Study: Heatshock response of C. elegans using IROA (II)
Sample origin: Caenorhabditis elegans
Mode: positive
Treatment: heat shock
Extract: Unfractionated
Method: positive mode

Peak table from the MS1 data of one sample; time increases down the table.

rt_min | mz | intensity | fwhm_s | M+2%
3.02 | 232.0266 | 2.3e6 | 8 | -
3.02 | 175.1464 | 2.2e6 | 7 | -
3.02 | 238.0466 | 1.6e6 | 8 | -
3.02 | 177.1531 | 1.5e6 | 7 | -
3.02 | 222.0747 | 1.1e6 | 8 | -
3.02 | 176.1498 | 1.0e6 | 7 | -
3.02 | 269.2166 | 6.1e5 | 4 | -
3.04 | 132.0611 | 2.2e6 | 9 | -
3.04 | 171.0627 | 1.4e6 | 7 | -
3.04 | 143.9591 | 1.3e6 | 64 | -
3.04 | 147.1311 | 9.7e5 | 9 | -
3.04 | 143.1178 | 8.0e5 | 8 | -
3.04 | 368.0853 | 6.9e5 | 7 | -
3.04 | 131.0705 | 6.9e5 | 8 | -
3.04 | 146.1282 | 5.8e5 | 9 | -
3.04 | 156.0421 | 5.6e5 | 38 | -
3.04 | 217.0576 | 5.5e5 | 7 | -
3.06 | 132.0974 | 3.5e6 | 8 | -
3.06 | 138.0797 | 2.4e6 | 7 | -
3.06 | 132.1167 | 2.3e6 | 8 | -
3.06 | 138.1370 | 2.2e6 | 7 | -
3.06 | 138.1083 | 8.7e5 | 10 | -
3.06 | 137.1341 | 6.9e5 | 5 | -
3.06 | 133.1197 | 6.1e5 | 7 | -
3.08 | 182.0887 | 1.0e6 | 9 | -
3.08 | 132.0918 | 6.6e5 | 7 | -
3.10 | 127.0759 | 1.7e6 | 3 | -
3.10 | 348.0704 | 8.9e5 | 5 | -
3.10 | 358.1039 | 8.0e5 | 4 | -
3.10 | 129.0564 | 7.1e5 | 10 | -
3.10 | 183.0774 | 6.6e5 | 5 | -
3.10 | 258.1101 | 6.1e5 | 11 | -
3.10 | 161.1114 | 5.3e5 | 8 | -
3.12 | 212.0900 | 5.8e6 | 9 | -
3.12 | 205.0665 | 4.2e6 | 9 | -
3.12 | 167.0615 | 3.2e6 | 8 | 9
3.12 | 186.0947 | 2.3e6 | 7 | -
3.12 | 142.0959 | 2.2e6 | 8 | -
3.12 | 86.0601 | 2.1e6 | 5 | -
3.12 | 147.0441 | 2.1e6 | 8 | -
3.12 | 138.0825 | 1.8e6 | 8 | -
3.12 | 175.1190 | 1.8e6 | 15 | -
3.12 | 211.0866 | 1.6e6 | 9 | -
3.12 | 124.0475 | 1.5e6 | 8 | -
3.12 | 229.0673 | 1.4e6 | 7 | -
3.12 | 276.1012 | 1.4e6 | 11 | -
3.12 | 220.0391 | 1.3e6 | 57 | -
3.12 | 148.0475 | 9.0e5 | 8 | -
3.12 | 90.0735 | 8.6e5 | 5 | -
3.12 | 238.1759 | 7.8e5 | 30 | -
3.12 | 228.0640 | 7.6e5 | 8 | -
3.12 | 171.0749 | 7.1e5 | 8 | -
3.12 | 176.1224 | 6.4e5 | 9 | -
3.12 | 285.1315 | 6.0e5 | 9 | -
3.12 | 277.1046 | 5.7e5 | 11 | -
3.12 | 221.0403 | 5.3e5 | 7 | -
3.13 | 145.0882 | 8.6e6 | 4 | -
3.13 | 137.0792 | 7.8e6 | 8 | -
3.13 | 188.1014 | 5.0e6 | 8 | -
3.13 | 130.0677 | 4.3e6 | 8 | -
3.13 | 123.0441 | 4.3e6 | 8 | -
3.13 | 172.0782 | 3.9e6 | 8 | -
3.13 | 119.0492 | 1.9e6 | 9 | -
3.13 | 129.0642 | 1.8e6 | 8 | -
3.13 | 187.0980 | 1.7e6 | 8 | -
3.13 | 156.0743 | 1.6e6 | 8 | -
3.13 | 266.0335 | 1.1e6 | 8 | -
3.13 | 282.0060 | 1.0e6 | 8 | -
3.13 | 155.0709 | 1.0e6 | 8 | -
3.13 | 126.0727 | 9.5e5 | 8 | -
3.13 | 120.0526 | 8.0e5 | 7 | -
3.13 | 372.1854 | 7.4e5 | 5 | -
3.13 | 192.1082 | 6.3e5 | 8 | -
3.13 | 290.0330 | 6.2e5 | 8 | -
3.13 | 283.0092 | 5.6e5 | 9 | -
3.13 | 267.0368 | 5.6e5 | 8 | -
3.15 | 147.0950 | 8.4e6 | 7 | -
3.15 | 149.1017 | 6.3e6 | 5 | -
3.15 | 144.0850 | 4.1e6 | 5 | -
3.15 | 148.0983 | 3.6e6 | 5 | -
3.15 | 146.0916 | 3.3e6 | 5 | -
3.15 | 291.0361 | 1.3e6 | 9 | -
3.15 | 169.0769 | 1.2e6 | 5 | -
3.15 | 167.0703 | 1.1e6 | 7 | -
3.15 | 247.1751 | 1.1e6 | 11 | -
3.15 | 275.0637 | 1.0e6 | 10 | -
3.15 | 171.0837 | 9.5e5 | 5 | -
3.15 | 181.1391 | 8.3e5 | 18 | -
3.15 | 170.0803 | 5.8e5 | 5 | -
3.15 | 235.0751 | 5.5e5 | 9 | -
3.15 | 274.0603 | 5.5e5 | 8 | -
3.17 | 244.1654 | 1.9e6 | 9 | -
3.17 | 114.0726 | 7.3e5 | 9 | -
3.17 | 246.1717 | 7.0e5 | 11 | -
3.17 | 107.0491 | 6.3e5 | 9 | -
3.19 | 128.0193 | 9.3e5 | 59 | -
3.19 | 245.1687 | 9.2e5 | 11 | -
3.21 | 208.9928 | 1.3e6 | 7 | -
3.21 | 204.9795 | 1.0e6 | 7 | -
3.21 | 193.0205 | 9.9e5 | 7 | -
3.21 | 189.0072 | 9.6e5 | 7 | -
3.21 | 298.0832 | 7.6e5 | 10 | -
3.23 | 272.2258 | 6.7e5 | 10 | -
3.24 | 171.0628 | 4.3e6 | 8 | -
3.24 | 117.0480 | 3.8e6 | 6 | -
3.24 | 267.0587 | 1.6e6 | 7 | -
3.24 | 116.0447 | 1.5e6 | 6 | -
3.24 | 114.0380 | 1.3e6 | 6 | -
3.24 | 172.0662 | 1.2e6 | 8 | -
3.24 | 245.0768 | 9.9e5 | 6 | -
3.24 | 276.0891 | 8.2e5 | 7 | -
3.24 | 268.0621 | 7.0e5 | 7 | -
3.24 | 275.0854 | 5.8e5 | 7 | -
3.24 | 115.0410 | 5.7e5 | 6 | -
3.24 | 254.1069 | 5.7e5 | 6 | -
3.26 | 113.0346 | 6.2e6 | 6 | -
3.26 | 105.0034 | 6.2e5 | 35 | -
3.28 | 113.0598 | 3.6e6 | 8 | -
3.28 | 131.0704 | 1.6e6 | 8 | -
3.28 | 149.0809 | 1.3e6 | 8 | -
3.28 | 114.0632 | 9.6e5 | 8 | -
3.28 | 129.0564 | 5.5e5 | 13 | -
3.30 | 163.0278 | 1.3e6 | 57 | -
3.30 | 231.1452 | 9.8e5 | 8 | -
3.32 | 342.0937 | 7.7e5 | 6 | -
3.32 | 341.5920 | 6.9e5 | 6 | -
3.32 | 342.5954 | 6.6e5 | 6 | -
3.34 | 123.0553 | 7.3e6 | 7 | 5
3.34 | 129.0756 | 5.6e6 | 6 | -
3.34 | 124.0587 | 2.1e6 | 7 | 12
3.34 | 333.0635 | 1.3e6 | 6 | -
3.34 | 332.5618 | 1.2e6 | 6 | -
3.34 | 191.1678 | 8.7e5 | 8 | -
3.34 | 127.0688 | 5.8e5 | 7 | -
3.36 | 184.1445 | 1.0e6 | 9 | -
3.36 | 185.1476 | 8.9e5 | 9 | -
3.38 | 163.9403 | 5.8e5 | 57 | -
3.40 | 185.1649 | 2.1e6 | 12 | -
3.40 | 160.9896 | 1.3e6 | 57 | -
3.42 | 130.9651 | 1.0e6 | 50 | -
3.42 | 176.9807 | 6.5e5 | 33 | -
3.44 | 182.0674 | 1.8e6 | 6 | -
3.44 | 188.0874 | 1.5e6 | 5 | -
3.44 | 145.0172 | 1.4e6 | 57 | -
3.44 | 187.0840 | 5.6e5 | 6 | -
3.46 | 198.2091 | 1.2e6 | 14 | -
3.46 | 129.0562 | 5.3e5 | 5 | -
3.47 | 102.9703 | 4.3e6 | 57 | -
3.47 | 120.9809 | 2.0e6 | 57 | -
3.47 | 148.9758 | 1.5e6 | 37 | -
3.47 | 153.9560 | 8.9e5 | 58 | -
3.47 | 150.9689 | 6.7e5 | 39 | -
3.49 | 135.9455 | 1.6e6 | 58 | -
3.53 | 202.0161 | 1.0e6 | 66 | -
3.53 | 107.0492 | 8.3e5 | 6 | -
3.53 | 149.9611 | 6.8e5 | 58 | -
3.53 | 151.1820 | 6.8e5 | 41 | -
3.53 | 142.9620 | 6.2e5 | 71 | -
3.53 | 158.9723 | 5.8e5 | 68 | -
3.55 | 152.1071 | 2.2e6 | 6 | -
3.55 | 112.1121 | 1.1e6 | 17 | -
3.55 | 172.1332 | 1.0e6 | 18 | -
3.55 | 160.1628 | 5.9e5 | 5 | -
3.55 | 129.0564 | 5.8e5 | 13 | -
3.55 | 140.9957 | 5.6e5 | 71 | -
3.57 | 154.1227 | 2.0e6 | 15 | -
3.57 | 159.1570 | 1.4e6 | 3 | -
3.57 | 158.1502 | 9.2e5 | 4 | -
3.59 | 159.1493 | 2.0e6 | 6 | -
3.59 | 164.1661 | 1.6e6 | 6 | -
3.59 | 238.1575 | 1.5e6 | 6 | -
3.59 | 167.1761 | 8.9e5 | 6 | -
3.59 | 160.1526 | 8.3e5 | 5 | -
3.59 | 237.1541 | 7.2e5 | 5 | -
3.59 | 174.1490 | 7.0e5 | 8 | -
3.59 | 166.1728 | 5.8e5 | 6 | -
3.60 | 157.1417 | 2.8e6 | 5 | -
3.60 | 145.0496 | 2.5e6 | 6 | -
3.60 | 231.1340 | 2.4e6 | 6 | -
3.60 | 162.1593 | 1.2e6 | 6 | -
3.60 | 185.0422 | 1.1e6 | 7 | -
3.60 | 232.1373 | 9.5e5 | 5 | -
3.60 | 163.1626 | 7.2e5 | 5 | -
3.60 | 161.1560 | 5.8e5 | 5 | -
3.64 | 118.1227 | 7.4e6 | 32 | -
3.64 | 174.0525 | 7.7e5 | 5 | -
3.64 | 331.0884 | 7.6e5 | 5 | -
3.64 | 169.0356 | 7.2e5 | 5 | -
3.64 | 127.0390 | 5.7e5 | 13 | -
3.66 | 79.0179 | 4.7e6 | 69 | -
3.66 | 164.0567 | 4.3e6 | 6 | -
3.66 | 170.0769 | 3.7e6 | 4 | -
3.66 | 230.1864 | 1.8e6 | 4 | -
3.66 | 169.0735 | 1.7e6 | 4 | -
3.66 | 239.2165 | 1.6e6 | 4 | -
3.66 | 232.1931 | 1.5e6 | 4 | -
3.66 | 165.0601 | 1.3e6 | 4 | -
3.66 | 231.1897 | 1.3e6 | 4 | -
3.66 | 238.2131 | 1.1e6 | 4 | -
3.66 | 237.2098 | 1.0e6 | 4 | -
